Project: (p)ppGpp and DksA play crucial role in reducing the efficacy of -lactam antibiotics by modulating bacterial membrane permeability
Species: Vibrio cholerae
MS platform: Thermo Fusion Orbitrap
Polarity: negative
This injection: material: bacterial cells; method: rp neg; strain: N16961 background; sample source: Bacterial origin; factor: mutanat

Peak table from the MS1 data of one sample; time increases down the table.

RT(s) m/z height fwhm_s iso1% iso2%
77 209.935 4.7e3 78 - -
79 234.062 2.7e4 16 - -
79 216.031 2.6e4 9 - -
79 292.966 2.5e4 9 - -
79 242.028 1.1e4 14 - -
79 346.011 7.3e3 14 - -
81 328.059 2.5e4 12 - -
81 325.089 1.8e4 9 - -
81 308.099 1.6e4 12 - -
81 130.051 1.6e4 30 - -
81 700.078 1.5e4 12 - -
81 136.863 1.3e4 21 - -
81 249.055 1.1e4 12 - -
81 191.855 9.6e3 27 - -
81 293.974 9.0e3 7 - -
81 114.019 8.7e3 18 - -
81 284.838 7.6e3 21 - -
81 91.234 6.4e3 11 - -
81 273.966 6.3e3 9 - -
81 264.010 4.4e3 16 - -
81 172.958 4.1e3 19 - -
81 201.113 2.9e3 19 - -
83 129.019 3.3e4 9 - -
83 308.958 2.3e4 9 - -
83 166.051 1.9e4 11 - -
83 197.890 1.7e4 25 - -
83 91.014 1.7e4 12 - -
83 216.877 1.7e4 28 - -
83 150.983 1.6e4 55 - -
83 223.963 8.9e3 11 - -
83 159.879 5.9e3 48 - -
83 118.051 5.3e3 11 - -
83 106.944 4.3e3 27 - -
83 91.235 4.2e3 34 - -
83 308.081 4.1e3 9 - -
84 258.000 3.5e4 9 - -
84 267.955 3.2e4 9 - -
84 294.892 3.0e4 9 - -
84 269.956 2.9e4 9 - -
84 251.983 2.8e4 9 - -
84 256.004 2.7e4 7 - -
84 333.982 2.1e4 9 - -
84 302.924 2.0e4 7 - -
84 380.940 1.8e4 7 - -
84 283.999 1.8e4 7 - -
84 352.906 1.8e4 7 - -
84 221.950 1.8e4 7 - -
84 362.935 1.8e4 7 - -
84 240.924 1.7e4 7 - -
84 90.993 1.5e4 28 - -
84 325.987 1.4e4 7 - -
84 247.898 1.4e4 7 - -
84 250.953 1.3e4 9 - -
84 286.861 1.2e4 9 - -
84 335.943 1.2e4 9 - -
84 181.980 1.2e4 7 - -
84 286.946 1.2e4 7 - -
84 271.951 1.1e4 7 - -
84 236.005 1.1e4 7 - -
84 274.917 1.1e4 7 - -
84 274.929 1.0e4 7 - -
84 319.970 9.8e3 9 - -
84 329.943 9.8e3 7 - -
84 305.987 9.0e3 7 - -
84 195.968 8.9e3 127 - -
84 257.926 8.8e3 7 - -
84 205.986 8.1e3 7 - -
84 346.872 7.3e3 7 - -
84 305.931 7.0e3 7 - -
84 185.866 6.9e3 23 - -
84 310.957 5.6e3 7 - -
84 369.922 5.6e3 12 - -
84 117.936 4.8e3 120 - -
84 118.932 4.5e3 23 - -
84 213.883 4.2e3 19 - -
84 135.031 4.2e3 21 - -
84 244.986 3.9e3 21 - -
84 261.813 3.8e3 46 - -
86 303.936 1.5e4 9 - -
86 448.928 8.3e3 9 - -
86 186.898 6.6e3 23 - -
86 199.887 6.3e3 32 - -
86 163.913 6.2e3 94 - -
86 219.931 6.0e3 83 - -
86 159.887 5.3e3 19 - -
86 126.881 5.1e3 12 - -
86 143.865 4.8e3 41 - -
86 156.895 4.0e3 94 - -
86 218.067 4.0e3 11 - -
88 242.888 1.2e4 35 - -
88 232.859 1.1e4 23 - -
88 224.909 8.6e3 23 - -
88 188.933 7.4e3 87 - -
88 155.035 3.9e3 7 - -
90 416.847 8.3e3 142 - -
90 208.932 7.0e3 97 - -
90 165.929 5.3e3 19 - -
90 274.859 5.0e3 11 - -
90 248.978 5.0e3 9 - -
90 150.934 4.7e3 21 - -
90 197.852 4.3e3 19 - -
90 330.899 3.4e3 14 - -
92 132.868 3.9e4 27 - -
92 352.854 3.2e4 150 - -
92 194.924 2.5e4 50 - -
92 134.865 2.3e4 27 - -
92 156.030 2.2e4 14 - -
92 357.924 1.2e4 12 - -
92 163.897 1.0e4 18 - -
92 365.884 7.6e3 44 - -
92 375.844 6.1e3 65 - -
92 194.856 4.7e3 14 - -
92 100.004 4.5e3 46 - -
92 291.884 4.2e3 18 - -
92 388.891 4.1e3 11 - -
92 287.942 4.1e3 11 - -
92 367.907 3.5e3 14 - -
92 369.844 3.3e3 12 - -
92 95.025 2.9e3 21 - -
93 233.931 3.6e4 177 - -
93 243.062 1.9e4 16 - -
93 226.909 1.9e4 16 - -
93 241.899 1.8e4 23 - -
93 245.078 1.0e4 16 - -
93 323.900 9.1e3 74 - -
93 228.905 7.9e3 14 - -
93 279.908 6.7e3 9 - -
93 324.881 6.6e3 62 - -
93 262.912 5.9e3 30 - -
93 167.837 5.8e3 16 - -
93 286.908 5.7e3 51 - -
93 246.865 5.1e3 67 - -
93 186.929 4.6e3 25 - -
93 391.888 4.5e3 57 - -
93 342.825 4.4e3 85 - -
93 257.857 4.4e3 11 - -
93 566.052 4.2e3 9 - -
93 112.040 4.0e3 18 - -
93 125.024 3.9e3 12 - -
93 334.880 3.5e3 65 - -
95 161.045 3.8e4 12 - -
95 245.895 3.8e4 12 - -
95 111.009 3.5e4 14 - -
95 149.045 1.8e4 11 - -
95 259.007 1.7e4 14 - -
95 216.880 1.6e4 14 - -
95 209.919 1.5e4 25 - -
95 203.104 1.2e4 16 - -
95 213.002 1.1e4 12 - -
95 164.947 1.1e4 161 - -
95 280.989 1.0e4 14 - -
95 245.947 9.6e3 18 - -
95 182.919 9.5e3 12 - -
95 210.986 9.1e3 9 - -
95 275.997 8.1e3 12 - -
95 169.834 6.8e3 16 - -
95 211.914 6.5e3 28 - -
95 218.876 6.2e3 18 - -
95 345.932 6.2e3 7 - -
95 247.893 6.0e3 9 - -
95 392.868 5.6e3 9 - -
95 167.021 5.4e3 9 - -
95 199.941 5.0e3 12 - -
95 238.932 4.6e3 19 - -
95 278.853 4.6e3 12 - -
95 232.915 3.7e3 9 - -
95 312.927 3.4e3 7 - -
97 114.934 2.5e4 159 - -
97 257.044 2.1e4 12 - -
97 245.114 1.9e4 14 - -
97 284.062 1.7e4 14 - -
97 169.012 1.5e4 14 - -
97 309.856 1.3e4 46 - -
97 173.926 1.2e4 28 - -
97 328.904 9.4e3 25 - -
97 259.041 9.4e3 9 - -
97 287.921 9.2e3 7 - -
97 101.941 8.8e3 119 - -
97 319.984 8.6e3 11 - -
97 173.009 8.1e3 12 - -
97 273.121 7.7e3 18 - -
97 170.833 5.2e3 21 - -
97 439.889 5.0e3 12 - -
97 263.956 4.6e3 69 - -
97 213.873 4.2e3 48 - -
97 190.888 4.1e3 14 - -
97 201.802 3.9e3 11 - -
97 183.913 3.8e3 27 - -
97 378.919 3.7e3 16 - -
97 333.938 3.5e3 12 - -
97 186.002 3.4e3 11 - -
97 309.870 3.1e3 16 - -
97 327.921 2.9e3 9 - -
99 205.936 2.0e4 165 - -
99 234.856 8.8e3 21 - -
99 232.083 8.7e3 12 - -
99 396.891 4.9e3 12 - -
99 227.067 3.8e3 12 - -
99 163.040 3.5e3 21 - -
100 115.921 3.7e4 16 - -
100 187.025 1.2e4 14 - -
100 223.902 4.6e3 35 - -
100 244.102 4.1e3 14 - -
100 244.885 3.8e3 42 - -
102 144.923 1.9e4 120 - -
102 272.958 1.6e4 12 - -
102 91.014 1.5e4 23 - -
102 288.877 7.5e3 9 - -
102 318.131 4.8e3 9 - -
102 292.870 4.2e3 27 - -
102 141.056 3.9e3 67 - -
102 186.934 3.7e3 35 - -
104 229.874 2.8e4 170 - -
104 264.074 2.6e4 9 - -
104 234.956 2.5e4 9 - -
104 415.929 1.5e4 11 - -
104 293.052 1.4e4 7 - -
104 304.944 1.1e4 9 - -
104 264.989 9.9e3 7 - -
104 194.987 9.7e3 12 - -
104 354.043 9.6e3 7 - -
104 304.987 9.1e3 7 - -
104 262.974 8.9e3 9 - -
104 198.027 8.8e3 9 - -
104 396.881 8.4e3 11 - -
104 321.965 7.6e3 7 - -
104 275.959 7.4e3 9 - -
104 410.937 7.3e3 9 - -
104 238.952 7.2e3 9 - -
104 337.913 7.1e3 7 - -
104 350.949 7.0e3 9 - -
104 289.886 6.8e3 58 - -
104 269.011 5.8e3 9 - -
104 290.993 5.2e3 7 - -
104 146.931 4.7e3 147 - -
104 227.960 4.3e3 9 - -
104 343.947 3.8e3 7 - -
104 157.863 3.2e3 23 - -
104 406.981 3.2e3 7 - -
106 192.990 3.7e4 11 - -
106 287.996 3.2e4 11 - -
106 171.008 2.8e4 9 - -
106 260.977 2.7e4 11 - -
106 236.957 2.1e4 11 - -
106 213.013 1.8e4 12 - -
106 332.977 1.7e4 11 - -
106 292.988 1.6e4 11 - -
106 302.944 1.5e4 11 - -
106 393.947 1.5e4 11 - -
106 286.056 1.4e4 7 - -
106 397.924 1.3e4 7 - -
106 173.009 1.3e4 16 - -
106 282.962 1.1e4 9 - -
106 277.968 1.1e4 11 - -
106 173.005 9.4e3 9 - -
106 316.999 8.4e3 9 - -
106 348.949 7.9e3 9 - -
106 185.994 7.8e3 11 - -
106 254.990 7.4e3 9 - -
106 218.993 6.7e3 9 - -
106 251.959 6.5e3 7 - -
106 372.070 6.2e3 19 - -
106 280.962 5.9e3 7 - -
106 252.900 5.4e3 9 - -
106 231.944 4.5e3 46 - -
106 322.940 4.4e3 9 - -
106 342.949 4.3e3 11 - -
106 269.907 3.9e3 28 - -
106 226.928 3.6e3 7 - -
106 620.054 3.1e3 14 - -
108 275.880 2.2e4 156 - -
108 261.851 1.1e4 94 - -
108 274.949 6.7e3 7 - -
108 372.931 5.7e3 9 - -
108 318.988 5.4e3 7 - -
108 327.010 3.4e3 18 - -
109 243.099 3.9e4 19 - -
109 231.871 1.2e4 50 - -
109 256.893 1.1e4 150 - -
109 307.896 5.4e3 60 - -
109 492.806 5.1e3 58 - -
109 115.015 4.1e3 27 - -
109 126.019 2.7e3 18 - -
111 160.061 1.4e4 11 - -
111 297.901 7.5e3 51 - -
111 288.120 7.0e3 11 - -
111 367.907 5.9e3 74 - -
111 414.790 2.8e3 32 - -
113 267.896 5.7e3 7 - -
113 231.099 5.3e3 14 - -
113 198.965 3.1e3 7 - -
115 277.937 3.4e4 11 - -
115 252.997 2.8e4 7 - -
115 277.842 2.7e4 9 - -
115 275.845 2.6e4 11 - -
115 172.962 2.6e4 11 - -
115 231.015 2.4e4 7 - -
115 250.979 2.3e4 11 - -
115 161.009 2.1e4 11 - -
115 335.857 2.0e4 7 - -
115 327.914 1.9e4 11 - -
115 337.854 1.7e4 9 - -
115 296.915 1.7e4 9 - -
115 285.874 1.4e4 12 - -
115 272.961 1.3e4 11 - -
115 244.962 1.3e4 11 - -
115 248.983 1.2e4 11 - -
115 214.929 1.2e4 7 - -
115 395.901 9.0e3 7 - -
115 260.934 8.8e3 11 - -
115 262.935 8.8e3 9 - -
115 276.978 8.7e3 11 - -
115 133.050 8.6e3 12 - -
115 301.937 8.1e3 9 - -
115 174.959 8.0e3 7 - -
115 326.961 7.7e3 16 - -
115 279.839 7.5e3 7 - -
115 376.854 7.2e3 7 - -
115 282.916 7.1e3 7 - -
115 267.969 7.0e3 11 - -
115 377.896 6.1e3 7 - -
115 298.910 6.1e3 7 - -
115 373.919 5.5e3 7 - -
115 240.877 4.9e3 7 - -
115 254.922 4.9e3 9 - -
115 309.909 4.2e3 7 - -
115 165.929 3.9e3 21 - -
115 282.880 2.8e3 14 - -
116 163.941 2.0e4 170 - -
116 159.030 1.4e4 18 - -
116 355.914 9.4e3 12 - -
116 222.830 8.8e3 32 - -
116 282.841 8.0e3 64 - -
116 136.863 7.8e3 14 - -
116 322.922 7.5e3 9 - -
116 258.819 6.8e3 16 - -
116 287.871 6.5e3 9 - -
116 340.947 5.7e3 18 - -
116 212.981 5.2e3 7 - -
116 204.973 5.0e3 12 - -
116 324.943 4.1e3 85 - -
116 124.894 3.8e3 19 - -
116 179.903 2.8e3 14 - -
118 199.805 2.8e4 12 - -
118 216.880 1.4e4 35 - -
118 91.014 1.4e4 16 - -
118 146.961 9.1e3 27 - -
118 91.235 6.5e3 41 - -
118 201.802 5.9e3 11 - -
118 421.884 5.6e3 55 - -
118 134.988 5.6e3 111 - -
118 278.853 3.6e3 64 - -
118 247.924 3.6e3 19 - -
118 155.865 3.4e3 23 - -
118 140.035 3.2e3 25 - -
120 245.895 3.0e4 32 - -
120 328.904 1.1e4 37 - -
120 311.852 5.9e3 30 - -
120 283.913 5.3e3 80 - -
120 343.867 4.4e3 35 - -
120 118.933 4.3e3 85 - -
120 403.879 4.0e3 32 - -
120 85.029 3.9e3 18 - -
120 248.078 3.8e3 14 - -
120 331.065 3.2e3 12 - -
120 244.985 3.2e3 9 - -
120 168.887 3.1e3 14 - -
122 137.036 2.9e4 11 - -
122 307.856 1.8e4 92 - -
122 275.919 1.1e4 117 - -
122 123.946 1.0e4 172 - -
122 182.919 8.9e3 18 - -
122 169.834 7.2e3 30 - -
122 377.844 5.5e3 57 - -
122 164.058 5.4e3 7 - -
122 130.944 4.9e3 30 - -
122 225.927 4.8e3 18 - -
122 247.893 4.1e3 27 - -
122 246.965 3.8e3 32 - -
122 155.010 3.8e3 37 - -
122 443.831 3.6e3 9 - -
122 387.115 2.8e3 9 - -
123 146.923 3.4e4 35 - -
123 132.868 3.4e4 16 - -
123 179.936 2.4e4 168 - -
123 91.014 1.7e4 25 - -
123 136.863 9.7e3 42 - -
123 295.905 6.8e3 85 - -
123 330.899 5.3e3 34 - -
123 275.089 5.0e3 12 - -
123 218.876 4.7e3 25 - -
123 157.863 4.6e3 25 - -
123 410.813 4.5e3 12 - -
123 159.887 4.3e3 32 - -
123 306.919 3.7e3 12 - -
123 411.881 3.7e3 12 - -
123 460.856 3.3e3 23 - -
123 266.851 3.0e3 25 - -
123 250.921 2.9e3 11 - -
123 192.959 2.8e3 14 - -
